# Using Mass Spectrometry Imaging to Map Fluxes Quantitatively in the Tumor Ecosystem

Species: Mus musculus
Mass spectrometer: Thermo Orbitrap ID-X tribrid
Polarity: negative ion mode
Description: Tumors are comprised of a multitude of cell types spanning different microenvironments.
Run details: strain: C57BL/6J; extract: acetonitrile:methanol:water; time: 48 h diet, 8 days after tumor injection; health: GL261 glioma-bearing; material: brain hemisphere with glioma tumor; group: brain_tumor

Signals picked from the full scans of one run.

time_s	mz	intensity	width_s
820	182.910	4.4e3	20
820	298.862	4.1e3	18
820	350.825	4.1e3	22
820	376.771	4.0e3	14
820	388.781	3.8e3	20
820	438.772	3.4e3	14
820	139.975	2.8e3	20
820	80.965	2.5e3	37
820	242.895	2.4e3	14
820	488.737	2.3e3	14
820	127.897	1.9e3	8
820	536.731	1.8e3	14
822	212.908	2.8e3	12
822	450.781	2.6e3	16
824	312.869	7.1e3	24
824	99.020	4.2e3	97
824	85.029	3.4e3	10
824	116.035	1.9e3	26
826	112.986	1.2e4	35
826	272.892	5.3e3	26
826	98.025	4.6e3	38
826	133.014	3.7e3	32
826	103.043	3.0e3	20
826	116.963	2.9e3	8
826	502.745	1.9e3	10
826	161.945	1.8e3	14
826	428.773	1.7e3	22
828	92.022	9.0e3	30
828	83.025	6.2e3	31
828	134.047	5.1e3	93
828	121.041	4.0e3	81
828	148.040	3.3e3	36
828	124.040	2.4e3	14
828	94.001	1.8e3	10
830	76.970	3.8e4	8
830	88.040	6.9e3	30
830	290.861	6.9e3	12
830	426.832	5.0e3	12
830	91.040	3.9e3	14
830	464.789	3.7e3	12
830	372.807	3.0e3	30
830	486.770	2.5e3	12
830	294.915	1.8e3	6
832	78.958	2.6e4	18
832	448.814	4.5e3	12
832	216.922	2.3e3	18
832	179.056	2.1e3	16
832	356.832	2.1e3	12
832	412.835	1.8e3	14
834	388.876	8.7e3	16
834	410.859	7.3e3	16
834	274.887	5.7e3	16
834	191.019	5.1e3	12
834	296.895	3.1e3	16
834	97.041	2.1e3	38
834	252.905	2.1e3	14
834	434.817	1.8e3	14
837	76.970	3.7e4	58
837	176.961	6.9e3	10
837	133.014	6.6e3	18
837	432.841	4.4e3	16
837	96.970	3.8e3	12
837	130.087	3.5e3	57
837	586.822	3.4e3	14
837	166.957	3.1e3	12
837	74.025	2.8e3	62
837	91.031	2.6e3	14
839	116.928	1.7e4	8
839	194.906	1.0e4	8
839	90.971	5.3e3	26
839	96.977	5.1e3	18
839	142.051	2.9e3	26
839	162.982	2.7e3	28
839	608.804	1.8e3	24
841	144.975	8.6e3	32
841	87.009	5.6e3	40
841	90.028	4.3e3	16
841	85.029	4.2e3	18
841	88.988	2.0e3	14
841	564.840	1.9e3	24
843	175.960	6.3e3	18
843	99.926	2.8e3	30
843	124.040	2.7e3	14
843	154.960	2.0e3	14
845	94.993	2.3e4	24
845	91.040	4.1e3	22
845	74.993	2.2e3	20
845	120.972	2.0e3	26
845	179.056	1.7e3	20
847	173.495	5.3e3	20
847	100.040	2.1e3	18
848	94.980	2.4e4	14
848	154.947	2.3e3	56
848	216.934	2.2e3	131
850	95.980	9.4e3	18
850	116.960	5.7e3	14
850	138.935	4.3e3	109
850	96.977	4.2e3	8
850	88.988	2.4e3	36
850	82.030	2.4e3	58
850	96.009	2.0e3	10
853	234.936	3.2e4	125
853	112.052	1.2e4	40
853	88.040	7.2e3	22
853	133.014	6.1e3	10
853	102.056	3.5e3	34
853	118.009	2.8e3	48
853	74.991	2.1e3	10
853	111.020	2.1e3	46
853	120.972	2.0e3	14
854	92.022	8.2e3	18
854	87.009	5.2e3	18
854	166.957	3.5e3	61
854	154.960	2.9e3	10
854	218.921	2.5e3	54
854	196.935	2.4e3	52
854	117.019	2.2e3	70
854	91.031	2.2e3	16
854	115.040	1.9e3	40
856	94.993	2.6e4	14
856	94.980	1.5e4	8
856	85.030	4.5e3	26
856	130.087	3.4e3	20
856	572.825	3.1e3	24
856	172.958	3.0e3	32
856	142.051	2.0e3	38
856	127.015	1.9e3	85
858	83.025	6.6e3	32
858	96.977	5.4e3	24
858	124.040	2.3e3	20
860	158.950	4.6e3	85
860	178.051	4.1e3	46
860	80.965	3.3e3	48
860	91.031	2.4e3	57
860	116.035	2.1e3	46
860	100.040	2.0e3	14
860	179.056	1.9e3	8
862	162.982	2.2e3	12
862	560.839	1.8e3	20
864	172.958	2.4e3	12
864	74.994	2.0e3	26
866	91.021	3.2e4	14
866	93.000	6.7e3	46
866	94.979	3.7e3	14
866	117.929	3.5e3	10
866	350.913	3.5e3	32
866	101.023	2.8e3	70
866	216.922	2.8e3	38
866	179.056	1.9e3	8
868	144.975	6.7e3	28
868	87.009	5.3e3	12
868	105.044	2.1e3	44
868	113.036	1.9e3	12
870	94.993	2.7e4	8
870	98.025	5.5e3	16
870	97.041	2.2e3	12
870	78.957	1.8e3	68
870	96.009	1.8e3	8
872	176.961	6.6e3	22
872	148.040	3.2e3	34
872	127.897	2.1e3	28
872	215.937	2.0e3	70
876	101.024	2.0e4	269
876	157.123	5.0e3	65
876	93.009	2.5e3	38
876	99.926	2.3e3	47
876	102.020	1.8e3	28
878	95.980	8.2e3	16
878	88.040	7.2e3	61
878	133.014	6.1e3	14
878	94.990	5.6e3	32
878	75.009	3.9e3	66
878	130.087	3.7e3	30
878	96.960	3.0e3	40
878	256.947	2.3e3	81
878	388.868	1.9e3	41
878	115.040	1.7e3	34
880	166.054	7.6e3	51
880	98.025	5.6e3	24
880	102.056	3.3e3	20
880	124.040	2.7e3	14
880	160.949	2.7e3	45
880	120.972	2.4e3	32
880	127.897	2.1e3	10
880	82.030	2.0e3	28
880	172.970	1.9e3	51
880	170.997	1.8e3	51
880	111.020	1.8e3	20
882	548.867	1.3e4	119
882	125.900	4.6e3	34
882	114.936	2.6e3	14
882	154.960	2.6e3	32
882	74.991	2.4e3	71
882	87.045	2.4e3	38
882	179.056	2.2e3	16
884	107.934	5.1e3	85
884	172.958	2.8e3	16
886	216.922	2.3e3	10
888	94.993	2.7e4	22
888	87.009	5.6e3	14
890	133.014	6.4e3	10
890	83.025	5.8e3	6
890	91.040	4.5e3	10
890	75.009	3.4e3	10
890	116.035	2.3e3	16
890	74.994	2.2e3	32
890	559.856	1.8e3	24
892	96.960	3.7e3	28
892	162.982	2.6e3	30
892	80.965	2.5e3	14
892	113.036	2.0e3	30
892	86.025	1.9e3	26
892	374.866	1.9e3	51
894	374.879	1.3e4	117
894	87.009	5.7e3	20
894	96.977	5.4e3	69
894	350.914	4.7e3	10
894	216.922	3.2e3	8
894	550.843	2.9e3	111
894	118.009	2.9e3	24
894	97.041	2.3e3	26
894	234.932	2.2e3	22
894	352.925	1.9e3	57
896	83.025	6.6e3	18
896	396.861	5.4e3	121
896	91.040	4.7e3	26
896	96.970	3.1e3	89
896	74.025	2.4e3	14
896	88.988	2.4e3	20
896	116.035	2.4e3	16
896	94.030	2.1e3	79
898	214.937	1.5e4	137
898	526.885	1.1e4	107
898	256.918	6.6e3	123
898	144.975	6.3e3	14
898	133.014	6.2e3	20
898	90.971	5.9e3	16
898	125.900	5.4e3	14
898	134.047	4.8e3	38
898	372.890	4.4e3	115
898	125.899	3.5e3	77
898	102.056	3.3e3	8
898	142.051	2.2e3	24
898	179.056	2.2e3	26
900	394.872	2.9e3	45
900	172.958	2.6e3	32
900	135.045	2.6e3	89
900	118.009	2.3e3	10
900	127.897	1.9e3	32
902	75.962	4.3e3	30
902	94.001	2.2e3	10
904	93.019	6.3e3	14
904	98.025	4.4e3	16
904	92.025	4.3e3	16
904	111.020	2.2e3	28
904	115.040	2.1e3	14
904	549.850	2.0e3	73
906	130.087	3.0e3	12
906	124.040	2.9e3	37
906	82.030	2.2e3	22
906	129.056	1.7e3	18
908	172.970	1.9e3	12
908	724.829	1.9e3	16
910	176.961	6.2e3	12
910	83.025	5.9e3	14
910	80.965	2.9e3	20
910	109.041	2.1e3	14
912	94.993	2.7e4	8
912	90.028	4.7e3	8
912	116.960	2.6e3	10
912	94.001	2.1e3	16
914	90.971	5.2e3	20
916	121.029	3.2e3	26
916	96.960	3.0e3	22
916	166.957	2.7e3	22
916	88.988	2.4e3	20
916	129.056	2.4e3	41
916	114.936	2.0e3	12
918	94.993	3.2e4	24
918	194.906	1.5e4	24
918	99.020	4.2e3	8
918	154.960	3.4e3	61
918	118.009	2.6e3	14
918	74.994	2.3e3	24
918	100.040	2.2e3	28
920	101.024	2.2e4	43
920	144.975	5.8e3	32
920	75.009	3.8e3	28
920	158.950	3.7e3	28
920	74.025	2.5e3	12
920	162.982	2.4e3	36
920	115.040	2.1e3	16
922	76.970	3.3e4	20
922	116.035	2.2e3	20
922	80.965	2.1e3	8
922	234.932	2.0e3	34
924	95.980	7.6e3	38
924	94.990	4.9e3	20
924	125.900	4.9e3	24
924	88.988	2.6e3	12
924	117.019	2.5e3	41
924	96.009	2.2e3	12
926	83.025	7.1e3	18
926	98.025	5.2e3	24
926	134.047	4.6e3	26
926	148.040	3.6e3	59
926	351.924	2.1e3	43
926	116.072	2.0e3	28
928	76.970	3.1e4	8
928	166.054	6.9e3	18
928	133.014	5.6e3	18
928	178.051	4.6e3	65
928	130.087	3.2e3	22
928	120.972	2.6e3	49
928	82.030	2.1e3	10
928	746.812	1.8e3	87
930	94.001	1.9e3	10
930	87.045	1.9e3	20
932	234.920	6.6e3	111
932	570.848	6.3e3	117
932	572.812	4.1e3	36
932	216.922	2.9e3	26
934	96.960	3.3e3	8
934	114.936	2.1e3	12
935	133.014	6.7e3	8
935	125.899	5.8e3	26
935	134.047	4.2e3	12
935	85.029	4.2e3	8
935	117.019	2.2e3	14
935	87.045	1.9e3	12
937	88.040	6.1e3	24
937	93.019	6.1e3	16
937	92.025	4.3e3	12
941	194.906	7.7e3	16
941	166.054	7.4e3	20
941	144.975	5.9e3	10
941	74.025	2.8e3	24
943	107.934	6.8e3	20
943	88.988	2.9e3	20
943	179.056	2.6e3	33
945	83.025	5.8e3	14
945	93.009	2.4e3	53
945	74.991	2.0e3	26
947	274.882	1.0e4	39
947	117.929	4.8e3	12
947	100.040	2.0e3	12
949	103.039	3.6e4	8
949	121.041	3.8e3	55
949	96.960	3.5e3	18
953	172.958	4.8e3	14
955	114.936	4.8e3	16
955	196.867	3.5e3	14
